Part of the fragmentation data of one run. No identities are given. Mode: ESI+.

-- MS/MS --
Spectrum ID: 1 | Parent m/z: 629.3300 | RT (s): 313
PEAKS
629.3293   100%
302.9886   14%
491.0154   14%
429.1893   13%
374.0890   12%
507.0212   12%
282.9744   11%
331.2149   10%
581.8064   10%
299.2529   10%
459.0388   10%
211.2114   9%
383.9335   9%
593.0397   9%
354.9770   9%
307.0006   8%
548.9810   8%
306.9362   7%
240.1515   7%
358.9009   7%
480.4326   6%
355.2811   6%
348.9607   6%
627.3568   6%
627.7055   5%
619.2711   5%
584.9568   5%
441.8152   5%

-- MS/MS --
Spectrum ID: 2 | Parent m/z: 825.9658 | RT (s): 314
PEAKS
825.9651   100%
822.0245   24%
327.2351   8%
528.9667   8%
252.8132   7%
447.1302   7%
615.9261   7%
516.9893   7%
783.9293   6%
612.1882   6%
672.7409   6%
620.9725   6%
576.9893   6%
625.9732   5%
656.6521   5%
629.3356   5%
666.8934   5%
462.9973   5%
500.9937   5%
735.0723   5%
511.1134   5%
705.0436   5%
487.0475   5%
651.2171   5%
773.2128   4%
563.2153   4%
725.9722   4%
440.7782   4%

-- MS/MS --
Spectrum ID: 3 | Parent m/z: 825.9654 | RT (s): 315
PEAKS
825.9696   100%
519.4120   7%
783.9568   7%
277.0112   7%
821.9987   6%
693.9253   6%
598.1271   5%
280.1098   5%
663.6428   5%
750.1486   5%
197.0583   4%
597.3019   4%
596.9629   4%
664.2184   4%
530.7930   4%
221.1203   4%
419.9567   4%
536.9330   4%
613.5227   4%
401.0438   4%
406.9792   4%
563.9357   4%
561.1627   4%
695.9269   4%
331.2136   4%
403.9639   4%
525.3565   4%
624.0181   4%

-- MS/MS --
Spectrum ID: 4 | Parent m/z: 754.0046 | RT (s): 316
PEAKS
711.9559   100%
713.9532   31%
712.9653   20%
465.2657   8%
576.5856   7%
524.0558   7%
261.1115   7%
595.0142   6%
375.9249   6%
621.0740   6%
448.9787   5%
408.0493   5%
727.8112   5%
366.7200   5%
226.9929   5%
608.9221   5%
240.9497   5%
520.0037   5%
483.0510   5%
610.9752   5%
299.0615   5%
398.2526   5%
492.7440   5%
599.9541   4%
597.9531   4%
558.1262   4%
267.0297   4%
390.8198   4%

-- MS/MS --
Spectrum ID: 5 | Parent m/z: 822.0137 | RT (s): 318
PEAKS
822.0212   100%
681.1915   60%
700.8540   58%
639.7778   53%
458.1151   52%
738.2205   52%
196.1458   51%
298.1864   51%
369.9310   48%
463.9201   48%
206.9448   46%
467.6922   45%
761.1482   44%
779.0147   44%
359.3634   43%
513.3506   42%
222.1272   41%
392.0405   41%
335.0716   40%
714.6838   40%
419.2299   39%
543.1786   38%
790.5963   38%
540.7995   38%
544.8868   35%
719.0319   35%
690.9696   34%
249.0468   31%

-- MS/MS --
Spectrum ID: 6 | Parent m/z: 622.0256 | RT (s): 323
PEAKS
622.0318   100%
541.0160   22%
558.0120   20%
347.1282   15%
206.1650   15%
323.1885   15%
405.6971   14%
518.2623   13%
369.3796   13%
455.9951   12%
424.1875   11%
318.0217   11%
429.1681   11%
288.9958   11%
520.0030   11%
361.8907   10%
442.2865   10%
379.0369   10%
365.3777   10%
389.9087   10%
414.4664   10%
583.3384   10%
393.9964   9%
299.0577   9%
392.8949   9%
609.2047   8%
453.1449   8%
465.1436   7%

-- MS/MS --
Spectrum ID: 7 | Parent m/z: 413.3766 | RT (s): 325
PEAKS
411.3571   100%
184.1297   27%
272.2102   19%
213.0802   19%
396.3185   19%
173.1286   18%
253.1974   18%
280.0873   16%
239.0943   16%
377.2241   16%
301.1423   15%
329.3138   15%
331.0481   14%
284.1538   14%
393.0402   13%
177.2101   13%
216.1853   12%
287.2755   12%
175.1121   12%
320.9626   12%
275.1355   12%
395.3051   12%
319.3014   11%
246.9935   11%
305.1742   10%
397.3522   10%
284.1858   10%
380.3401   10%

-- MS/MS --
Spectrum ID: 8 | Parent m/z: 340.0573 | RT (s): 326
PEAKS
340.0577   100%
338.2668   18%
337.2552   11%
255.0686   10%
260.9633   7%
258.1593   7%
298.1736   7%
197.0447   6%
298.2920   6%
321.2075   6%
283.2036   6%
237.0594   5%
189.0421   5%
209.7924   5%
321.3181   4%
326.0296   4%
244.2000   3%
256.1984   3%
225.0431   3%

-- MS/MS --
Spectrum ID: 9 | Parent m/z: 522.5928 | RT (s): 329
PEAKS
522.5918   100%
207.0268   15%
244.9209   12%
321.0735   12%
295.0044   12%
390.1047   12%
348.9519   11%
377.9553   10%
353.8277   10%
210.1926   9%
268.2596   9%
463.9821   9%
294.9269   9%
360.1152   9%
346.8020   8%
361.0477   8%
289.3002   8%
296.9133   8%
453.9429   8%
405.1575   8%
362.8392   7%
377.2581   7%
380.9238   7%
433.9424   7%
267.1577   6%
489.9046   5%
396.1024   5%
371.0556   5%

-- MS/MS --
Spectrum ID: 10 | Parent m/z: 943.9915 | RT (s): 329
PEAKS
943.9871   100%
406.2454   19%
406.1369   16%
655.6686   16%
549.9674   15%
587.4954   14%
330.9610   13%
693.0126   13%
371.4034   12%
503.0130   12%
940.7439   12%
611.7455   12%
176.9942   11%
234.9932   11%
552.9583   11%
407.0593   11%
270.8681   11%
365.0614   10%
555.2759   10%
423.2379   10%
633.3437   10%
638.9800   10%
816.5179   10%
211.1557   9%
325.1600   9%
597.8123   9%
409.8372   9%
864.1131   9%

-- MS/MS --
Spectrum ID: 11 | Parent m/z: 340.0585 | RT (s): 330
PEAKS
340.0574   100%
338.2600   11%
233.1326   10%
197.0361   10%
267.1215   8%
256.2544   8%
183.0021   7%
292.0701   7%
265.1912   7%
225.0396   6%
238.0428   5%
193.0837   5%

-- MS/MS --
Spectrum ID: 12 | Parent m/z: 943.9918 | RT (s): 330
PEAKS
943.9899   100%
258.9475   15%
619.9474   14%
584.9263   14%
607.9155   14%
671.2196   14%
677.9879   13%
803.1089   13%
266.9865   13%
548.9934   12%
502.9693   12%
372.1982   12%
590.5414   11%
271.1573   11%
565.3656   11%
542.0529   11%
444.9605   11%
727.4304   11%
768.9455   11%
537.1784   11%
588.4831   11%
480.1912   10%
615.2151   10%
573.9457   10%
693.7847   10%
459.0447   10%
610.2883   10%
589.2567   10%

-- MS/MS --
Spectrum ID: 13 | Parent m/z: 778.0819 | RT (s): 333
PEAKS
693.9937   100%
561.9767   17%
694.9969   16%
675.0462   13%
314.2160   12%
372.8937   12%
363.1027   11%
254.9706   11%
669.0281   11%
697.2941   11%
743.4749   11%
682.0079   10%
544.0956   10%
595.0103   10%
598.0225   10%
370.9334   9%
355.8647   9%
465.8805   9%
497.0518   9%
731.9844   9%
507.2745   8%
645.5391   8%
636.9061   8%
695.9868   8%
557.2814   8%
543.8552   8%
625.9627   7%
740.5629   7%

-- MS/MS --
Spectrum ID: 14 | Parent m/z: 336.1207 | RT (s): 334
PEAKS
308.0946   100%
277.1746   96%
231.0984   82%
221.0757   76%
205.0449   75%
265.1631   69%
269.9408   69%
241.1891   68%
332.2436   68%
263.1158   66%
232.9619   63%
313.2195   63%
195.1131   62%
315.1774   57%
225.1635   55%
218.1559   53%
334.1549   48%
171.1091   47%
248.0932   42%

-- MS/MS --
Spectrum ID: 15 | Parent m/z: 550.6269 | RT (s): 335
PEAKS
550.6326   100%
336.1228   21%
266.0977   16%
202.1326   10%
187.1663   9%
336.9438   9%
488.9602   9%
337.1415   9%
415.0689   8%
455.2104   8%
326.9837   8%
430.1958   8%
331.2206   7%
447.2008   7%
353.0417   7%
409.0771   7%
337.1175   7%
492.9174   7%
276.1219   6%
295.2318   6%
377.2359   6%
333.1547   6%
358.8882   6%
427.1301   6%
299.2611   6%
225.1259   5%
460.1739   5%
282.8903   5%

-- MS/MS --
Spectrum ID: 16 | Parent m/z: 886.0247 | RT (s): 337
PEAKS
843.9753   100%
844.9805   12%
845.9860   12%
828.1752   10%
544.3150   10%
462.9159   10%
534.2886   9%
234.9100   9%
769.0495   9%
506.3819   9%
278.1277   9%
545.8102   9%
614.1877   8%
760.7913   8%
624.1173   8%
665.8375   8%
645.0236   8%
225.0689   8%
605.1849   7%
631.0366   7%
478.5000   7%
575.4313   7%
607.1005   7%
453.9360   7%
496.9396   7%
658.8856   6%
329.9531   6%
321.0223   6%

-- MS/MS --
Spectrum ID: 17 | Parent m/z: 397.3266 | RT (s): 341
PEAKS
379.3105   100%
380.3177   15%
224.0867   14%
332.2239   12%
268.1673   12%
379.3786   12%
339.1359   12%
175.1181   12%
336.2292   11%
283.1130   11%
319.1419   11%
207.0949   10%
378.2323   9%
211.9860   9%
287.2761   9%
297.1435   8%
326.9958   8%
215.1043   8%
381.3290   8%
290.2992   7%
256.9576   7%
243.0663   7%
381.3062   7%
321.2100   6%
340.2212   6%
307.0551   6%
311.1674   6%
243.2047   5%

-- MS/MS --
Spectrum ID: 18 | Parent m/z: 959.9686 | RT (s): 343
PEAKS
957.9836   100%
290.0798   18%
409.2790   17%
708.9719   15%
718.8722   15%
474.0271   15%
408.2548   13%
507.4938   13%
799.4496   13%
660.6709   13%
793.1475   13%
843.0473   13%
732.7227   13%
653.2644   13%
681.2431   12%
943.9189   12%
357.1807   12%
406.0598   12%
658.7819   12%
377.0488   12%
924.9664   12%
756.4159   11%
747.7479   10%
697.6748   10%
680.7431   10%
565.3412   9%
955.9669   9%
958.1149   9%

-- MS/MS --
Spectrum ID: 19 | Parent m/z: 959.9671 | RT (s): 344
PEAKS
957.9858   100%
915.9429   30%
328.9651   19%
473.0176   19%
669.0611   16%
852.9991   16%
205.0414   15%
233.0132   15%
618.2217   15%
772.9921   15%
940.9843   14%
311.0187   14%
729.2045   14%
765.8763   14%
233.1181   13%
285.1216   13%
463.9671   13%
727.0077   13%
501.8214   13%
756.3666   13%
833.1859   13%
735.8519   12%
847.0494   12%
679.3011   12%
738.7475   12%
722.2359   12%
902.1511   11%
625.2842   11%

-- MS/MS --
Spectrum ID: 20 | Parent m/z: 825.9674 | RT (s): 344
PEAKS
825.9603   100%
425.0480   9%
496.9054   8%
531.0576   8%
823.0101   8%
574.6462   7%
337.8985   7%
548.7810   7%
311.2195   6%
742.3837   6%
695.9441   6%
822.0098   6%
461.1816   5%
697.4252   5%
786.9471   5%
677.9789   5%
720.6901   5%
708.9666   5%
603.9425   5%
362.7945   5%
624.7910   5%
810.5449   5%
477.1835   5%
650.7165   5%
653.2460   4%
783.9218   4%
645.2766   4%
579.0450   4%

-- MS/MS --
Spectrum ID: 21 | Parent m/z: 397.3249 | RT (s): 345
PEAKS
379.3158   100%
359.2335   25%
233.9814   22%
254.9583   16%
262.8321   16%
323.2303   16%
213.1588   15%
320.9430   15%
337.1541   15%
175.1630   14%
227.0602   14%
387.2547   13%
195.1171   13%
261.2493   12%
299.2699   12%
381.3378   12%
380.3154   12%
379.2662   11%
223.8651   9%
329.2406   9%
331.2116   8%
321.0738   6%

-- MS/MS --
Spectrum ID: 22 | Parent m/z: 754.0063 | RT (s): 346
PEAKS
711.9570   100%
713.9562   23%
712.9712   14%
453.2019   6%
714.9574   5%
468.9411   5%
503.2517   4%
712.0314   4%
254.9160   3%
248.8831   3%
347.9883   3%
469.3196   3%
712.1693   3%
523.4677   3%
222.9823   3%
675.9911   3%
540.9645   3%
294.0359   3%
494.0692   3%
463.8164   3%
256.9448   3%
491.8257   3%
535.0091   3%
695.0277   3%
697.4794   3%
463.0423   3%
401.1824   3%
572.9370   3%

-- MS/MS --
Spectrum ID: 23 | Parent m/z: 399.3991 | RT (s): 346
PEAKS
379.3132   100%
380.3161   15%
262.9763   12%
234.1417   11%
226.8975   11%
373.0224   11%
264.9021   10%
177.1605   10%
247.0873   10%
397.3004   9%
202.1101   9%
315.0180   9%
397.3319   8%
349.2183   8%
258.2373   8%
261.1563   8%
363.3075   8%
353.1696   7%
331.2668   6%
360.8537   6%
173.1289   5%
229.0586   4%
342.1703   4%
362.7721   4%

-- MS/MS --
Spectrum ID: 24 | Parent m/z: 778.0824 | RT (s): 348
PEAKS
693.9952   100%
774.8979   22%
694.9840   17%
739.4276   17%
582.7742   16%
670.9719   16%
249.1760   15%
423.0761   15%
772.9321   15%
482.9982   14%
428.7918   14%
479.2646   14%
266.0374   13%
415.1433   13%
580.8100   13%
380.7993   13%
731.9615   13%
679.0081   12%
359.0686   11%
602.7517   11%
619.1398   11%
565.9745   11%
774.9692   10%
327.0101   10%
694.2258   10%
624.2014   10%
448.9925   10%
693.8951   10%

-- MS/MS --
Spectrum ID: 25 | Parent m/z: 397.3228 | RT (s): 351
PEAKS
379.3148   100%
191.1780   33%
339.3087   25%
213.0561   19%
235.0604   17%
359.2513   16%
207.2062   15%
319.3088   13%
233.2287   12%
381.3143   12%
288.2813   12%
331.0113   12%
380.3226   12%
321.3357   11%
395.2968   11%
175.0338   11%
395.3647   11%
265.0841   9%
289.1312   5%
379.3617   5%

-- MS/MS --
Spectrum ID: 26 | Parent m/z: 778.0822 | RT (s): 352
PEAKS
693.9951   100%
537.4875   17%
695.0070   16%
513.9620   15%
561.0366   14%
472.8887   13%
598.8297   12%
497.1519   11%
619.0667   11%
217.0119   11%
227.2436   11%
522.9279   11%
434.0058   10%
578.0240   10%
356.0676   9%
561.9641   9%
456.3085   9%
492.2567   9%
617.1045   9%
698.4132   9%
331.2149   9%
666.2182   9%
544.9991   9%
402.8574   8%
549.2043   8%
620.1407   8%
357.0548   8%
752.8754   8%

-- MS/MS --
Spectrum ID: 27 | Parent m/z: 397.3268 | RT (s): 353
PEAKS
379.3166   100%
380.3133   32%
307.0421   16%
381.3033   13%
343.0871   12%
198.1354   12%
282.1501   11%
395.3673   11%
289.2951   10%
313.1762   9%
301.2918   9%
321.3266   8%
329.3274   8%
281.0730   8%
297.1118   8%
292.9572   8%
298.9924   8%
296.3020   8%
345.0645   8%
233.0654   8%
395.1748   8%
197.1367   7%
341.2317   7%
382.2982   7%
277.9202   6%
201.1177   6%
373.0318   6%
381.2018   5%

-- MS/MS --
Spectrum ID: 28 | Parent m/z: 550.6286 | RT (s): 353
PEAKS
550.6230   100%
256.9191   11%
430.3288   10%
405.8683   9%
299.2780   9%
476.4071   9%
346.9925   9%
380.9585   8%
349.9776   8%
509.1631   7%
399.0089   7%
210.1422   7%
263.0429   7%
299.1448   7%
252.1649   6%
422.0630   6%
338.8702   6%
531.0735   6%
383.1389   6%
500.0495   6%
547.1678   6%
363.1058   6%
300.2610   6%
325.0035   6%
464.9514   6%
378.1194   5%
496.6746   5%
289.1453   5%

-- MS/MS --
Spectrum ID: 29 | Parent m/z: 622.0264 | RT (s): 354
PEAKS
622.0231   100%
540.0018   17%
580.0439   14%
245.1112   11%
243.9471   11%
347.0779   11%
247.2491   11%
333.1447   11%
393.9705   9%
377.4612   9%
475.1347   9%
559.2432   9%
619.4032   9%
333.0110   9%
409.3078   9%
396.9794   8%
318.9612   8%
323.2291   8%
397.0491   8%
348.8600   8%
537.1486   8%
504.7457   8%
355.0602   7%
208.0415   7%
306.9893   7%
521.2881   7%
619.3734   7%
558.0324   6%

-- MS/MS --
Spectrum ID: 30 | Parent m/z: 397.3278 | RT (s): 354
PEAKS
379.3142   100%
397.3312   17%
185.1346   12%
187.1463   10%
211.0697   9%
310.3110   9%
380.3085   9%
283.0276   8%
315.0995   8%
381.3204   8%
321.3257   8%
267.1425   8%
272.9581   8%
343.1869   7%
289.0280   7%
331.2094   7%
282.1548   7%
205.1988   6%
240.9752   5%
380.3481   4%

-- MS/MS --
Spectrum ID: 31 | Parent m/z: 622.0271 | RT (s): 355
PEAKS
622.0270   100%
559.0029   11%
540.0046   11%
455.9828   11%
202.9780   9%
243.1137   8%
300.9232   8%
395.9657   8%
255.0648   7%
561.2166   7%
351.9537   7%
237.1471   7%
285.0072   7%
558.0102   7%
560.2788   7%
375.0600   6%
539.8696   6%
453.1711   6%
270.9856   6%
325.1880   5%
349.8849   5%
446.0865   5%
365.9504   5%
415.9735   5%
239.0891   5%
337.1021   5%
501.2231   5%
193.0463   5%

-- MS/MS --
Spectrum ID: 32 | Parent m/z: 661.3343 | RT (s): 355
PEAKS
209.1200   100%
617.9080   68%
325.1761   41%
173.0985   30%
493.2698   27%
628.9407   23%
494.9933   20%
388.7677   18%
385.1920   18%
619.9061   16%
249.1815   16%
629.1110   16%
571.0621   15%
309.9460   14%
351.8758   14%
358.1791   13%
486.8973   13%
615.9069   13%
390.2257   13%
419.9153   12%
493.2183   12%
540.8607   11%
458.8597   11%
505.9212   11%
432.9185   11%
385.2352   11%
441.2938   11%
517.0195   11%

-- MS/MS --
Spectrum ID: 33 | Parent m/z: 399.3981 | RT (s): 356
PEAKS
379.3120   100%
383.3302   21%
397.3398   19%
215.0778   17%
327.2058   17%
315.2324   15%
175.1446   14%
242.0841   11%
295.1472   11%
359.2364   11%
223.0316   10%
380.3176   10%
321.3266   9%
246.2286   9%
327.1411   9%
360.2495   8%
322.3308   8%
232.0205   8%
381.2877   8%
233.1359   7%
245.2198   7%
244.0295   5%
392.7885   5%

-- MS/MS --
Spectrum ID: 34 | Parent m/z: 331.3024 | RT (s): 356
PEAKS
313.2116   100%
295.1948   59%
197.0537   48%
249.0947   37%
270.2757   36%
209.1258   35%
262.2301   34%
313.3633   33%
217.0786   30%
272.2409   29%
213.9661   25%
299.0584   24%
329.1346   24%
225.0432   23%
303.2084   23%
235.2491   21%
295.0944   21%
312.3243   16%
203.1745   11%
283.9413   11%

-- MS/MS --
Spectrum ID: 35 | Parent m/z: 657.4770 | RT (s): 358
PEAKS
615.9080   100%
617.9095   50%
616.9103   30%
363.2449   24%
304.9996   18%
401.2608   17%
378.8058   16%
318.1978   15%
435.1281   15%
417.9850   15%
359.0345   14%
510.1153   14%
209.1191   14%
246.9413   14%
374.9367   13%
496.3532   13%
441.2454   13%
279.0253   13%
444.1981   12%
478.0720   12%
485.3570   12%
397.8805   12%
488.7568   11%
489.9471   11%
583.0548   11%
614.3734   11%
613.8612   11%
338.2932   11%

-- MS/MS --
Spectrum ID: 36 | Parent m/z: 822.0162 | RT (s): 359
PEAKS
822.0232   100%
581.9482   46%
763.0257   41%
549.5106   36%
791.2860   34%
565.4810   31%
520.8575   30%
763.4146   28%
308.8809   28%
307.9694   27%
728.3138   26%
691.0174   26%
549.2678   25%
387.0323   25%
547.1058   25%
756.0495   25%
771.1897   25%
465.1637   24%
595.2620   24%
773.0186   23%
247.0848   23%
566.0740   23%
694.9909   23%
765.9898   23%
788.9836   23%
597.9199   23%
624.9376   23%
583.3786   22%

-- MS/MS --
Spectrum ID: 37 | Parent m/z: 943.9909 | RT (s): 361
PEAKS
943.9944   100%
329.9414   12%
681.4391   11%
658.3889   10%
734.2880   10%
677.2537   9%
741.2316   9%
637.0598   9%
623.9363   9%
468.9941   9%
388.1407   8%
217.0797   8%
667.9313   8%
817.0756   8%
665.1786   8%
570.2729   8%
223.0928   8%
747.3281   8%
221.0754   7%
432.9319   7%
597.1863   7%
825.3286   7%
721.6960   7%
593.1578   7%
470.8861   7%
585.3018   7%
708.0231   7%
767.0078   7%

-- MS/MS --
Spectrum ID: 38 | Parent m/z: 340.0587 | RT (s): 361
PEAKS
340.0581   100%
229.1040   22%
266.9663   11%
183.0796   11%
216.1756   10%
295.1948   10%
214.0451   10%
225.0405   10%
322.1782   9%
230.1179   9%
279.2541   9%
195.1185   8%
213.0063   8%
323.2216   7%
328.2565   7%

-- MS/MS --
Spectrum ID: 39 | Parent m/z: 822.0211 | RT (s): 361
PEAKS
281.2738   100%
573.5530   86%
708.9360   85%
500.7968   80%
193.9641   78%
318.9550   74%
620.9070   71%
616.6417   69%
490.9058   68%
716.0444   67%
659.0606   66%
788.9841   64%
283.0418   62%
649.0897   62%
228.8225   61%
693.0824   61%
457.8455   60%
536.9674   60%
762.6250   60%
378.9526   59%
391.4373   58%
531.1931   57%
579.5333   56%
670.3274   52%
818.6022   52%
623.4222   50%
559.0321   48%
519.0042   47%

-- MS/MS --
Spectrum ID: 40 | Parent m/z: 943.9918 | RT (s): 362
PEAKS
943.9915   100%
241.1627   19%
453.3030   14%
251.0561   13%
399.9599   13%
909.4547   13%
240.1109   13%
802.7548   13%
876.8760   12%
521.9321   12%
595.1199   12%
661.0473   11%
607.1408   11%
704.0294   10%
701.0094   10%
743.7449   10%
858.0132   10%
188.0331   10%
757.9853   9%
575.3435   9%
485.0238   9%
653.1721   9%
644.7026   9%
486.2945   9%
530.5129   9%
730.4651   9%
822.9030   9%
923.1124   9%

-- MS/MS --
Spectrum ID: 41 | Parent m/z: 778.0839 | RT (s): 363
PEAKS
693.9867   100%
694.9868   22%
418.2548   13%
647.1410   13%
739.0096   12%
285.0265   11%
471.1769   11%
236.1078   11%
429.2553   11%
760.7704   11%
442.9467   10%
616.7604   10%
755.3835   10%
694.1854   10%
225.0395   9%
505.2904   9%
568.9937   8%
456.9816   8%
518.2695   8%
550.0423   8%
555.1436   7%
495.0630   7%
567.1526   7%
638.9775   7%
299.1351   7%
739.9523   7%
257.2473   7%
694.0775   7%

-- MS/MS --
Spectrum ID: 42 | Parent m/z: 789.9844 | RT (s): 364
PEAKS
747.9368   100%
402.6605   22%
622.0806   21%
433.4721   20%
387.2544   19%
461.7390   19%
514.6962   18%
748.9880   18%
751.0291   17%
617.2118   17%
665.2562   17%
750.9586   17%
237.1148   16%
655.2302   16%
433.1169   16%
772.4747   15%
385.2093   15%
579.5187   15%
567.0296   15%
298.9559   14%
417.1313   14%
721.9869   14%
699.2801   13%
562.9659   13%
319.3033   13%
551.1411   12%
413.2632   12%
266.1422   11%

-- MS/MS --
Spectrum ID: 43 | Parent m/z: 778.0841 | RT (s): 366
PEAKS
693.9885   100%
694.9943   22%
450.9922   14%
640.7829   13%
728.2689   13%
545.0985   12%
449.9617   12%
663.0241   12%
735.9264   12%
491.3854   11%
462.1660   10%
474.9256   10%
621.0353   10%
480.0036   10%
549.0457   10%
596.9321   9%
256.9206   9%
561.9766   9%
320.0043   9%
330.1740   9%
569.9755   9%
765.3295   9%
372.8299   9%
434.7895   9%
636.9895   9%
564.9474   9%
652.7368   8%
330.1127   8%

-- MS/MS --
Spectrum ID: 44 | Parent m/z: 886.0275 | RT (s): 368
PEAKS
843.9848   100%
672.7568   12%
528.7667   12%
844.9940   9%
645.0684   9%
244.1242   9%
268.9468   9%
320.9632   8%
586.9387   8%
554.1167   8%
369.1873   8%
377.9018   8%
425.0727   8%
666.6171   8%
870.0031   8%
800.9734   8%
812.9822   8%
533.9145   8%
374.9869   7%
230.1421   7%
804.9903   7%
445.3462   7%
628.0256   7%
266.0742   7%
473.0988   7%
513.3358   7%
615.3758   6%
319.3276   6%

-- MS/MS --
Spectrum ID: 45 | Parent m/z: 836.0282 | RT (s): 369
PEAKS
807.9962   100%
836.0300   57%
809.0047   38%
462.0676   20%
275.2066   19%
623.1769   18%
517.0406   18%
806.8973   17%
756.9603   16%
754.9939   16%
399.2652   15%
298.9940   14%
411.2278   14%
535.1596   14%
444.8978   14%
511.0505   14%
410.3000   13%
649.1107   13%
667.8301   13%
334.8574   12%
451.2254   12%
495.9355   12%
733.9271   12%
535.2928   12%
808.0998   12%
564.7341   12%
221.0758   11%
509.0989   11%

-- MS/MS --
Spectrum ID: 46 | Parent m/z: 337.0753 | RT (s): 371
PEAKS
284.9591   100%
267.9984   98%
224.0623   95%
238.0484   89%
256.2661   82%
271.0001   78%
207.0302   77%
253.1197   77%
230.0120   75%
231.0446   74%
229.9748   73%
226.9762   72%
228.0456   72%
283.1997   71%
285.0338   69%
227.0377   66%
234.0084   66%
228.0165   61%
299.0605   61%
284.0568   60%
281.0423   59%
284.0358   58%
172.1259   57%
335.1995   57%
199.1485   52%
320.0526   50%
275.1062   45%
296.3258   37%

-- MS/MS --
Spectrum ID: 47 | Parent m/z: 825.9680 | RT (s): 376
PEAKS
825.9629   100%
783.9530   7%
823.0110   6%
674.8557   5%
757.9995   5%
498.1756   5%
569.3675   5%
313.0397   5%
380.8637   5%
696.0187   5%
783.8976   5%
539.0510   4%
339.2513   4%
762.9766   4%
332.2191   4%
565.5604   4%
244.8294   4%
734.4431   4%
662.0114   4%
474.9936   4%
279.0898   4%
702.9863   4%
605.0406   4%
822.0011   3%
729.0694   3%
452.9487   3%
567.0911   3%
824.0505   3%

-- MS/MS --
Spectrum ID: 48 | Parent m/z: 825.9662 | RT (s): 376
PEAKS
825.9722   100%
783.9479   9%
227.1240   7%
805.2886   7%
647.9851   6%
306.9388   6%
823.9583   6%
269.1555   6%
494.4213   6%
701.3981   6%
822.0887   6%
511.0466   5%
715.0824   5%
494.8885   5%
822.0276   5%
454.9125   5%
822.0009   5%
443.0154   5%
411.1932   4%
195.8818   4%
670.4860   4%
787.9642   4%
285.2728   4%
456.0501   4%
608.0323   4%
785.9485   4%
786.0391   4%
361.0441   4%

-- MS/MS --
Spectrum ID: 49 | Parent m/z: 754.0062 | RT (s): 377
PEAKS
711.9578   100%
713.9498   25%
714.9500   10%
676.0303   10%
301.1087   10%
175.9757   9%
198.1257   9%
734.8024   9%
445.3701   8%
281.0457   7%
429.9158   7%
390.9800   6%
435.3449   6%
426.9326   6%
437.1640   6%
712.2557   5%
460.9576   5%
712.9512   5%
683.3882   5%
699.3893   5%
712.0931   5%
364.2375   5%
468.9161   5%
597.9455   5%
713.8499   5%
708.0744   5%
699.2318   4%
341.1287   4%

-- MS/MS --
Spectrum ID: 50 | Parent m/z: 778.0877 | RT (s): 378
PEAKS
693.9932   100%
695.9887   29%
292.1461   18%
619.2734   15%
511.3720   15%
321.1702   14%
460.1805   14%
268.2627   14%
695.0010   14%
586.7045   13%
428.2199   12%
460.9157   12%
256.9576   12%
422.6980   12%
444.9026   12%
710.6562   12%
255.9765   12%
309.1761   11%
735.2512   11%
239.2109   10%
287.9980   10%
352.2882   10%
624.8773   9%
396.7695   9%
556.2788   9%
731.9662   9%
687.0851   9%
534.1863   9%

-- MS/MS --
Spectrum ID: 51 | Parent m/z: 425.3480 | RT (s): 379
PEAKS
425.3438   100%
366.2934   29%
408.3279   22%
405.1605   16%
188.1610   14%
301.1412   14%
269.1989   14%
278.1937   14%
409.3456   13%
292.1596   12%
185.1327   12%
237.9465   12%
246.9821   12%
229.0773   11%
359.1625   11%
389.3122   11%
365.9239   10%
325.0003   10%
177.1355   10%
339.2303   10%
288.2741   10%
189.1278   10%
267.2052   10%
230.9797   9%
321.2230   9%
200.1154   9%
349.2980   9%
365.3153   9%

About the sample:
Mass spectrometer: maXis
Run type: blank
Method: C18 reversed phase, ESI, maXis Q-TOF
Study: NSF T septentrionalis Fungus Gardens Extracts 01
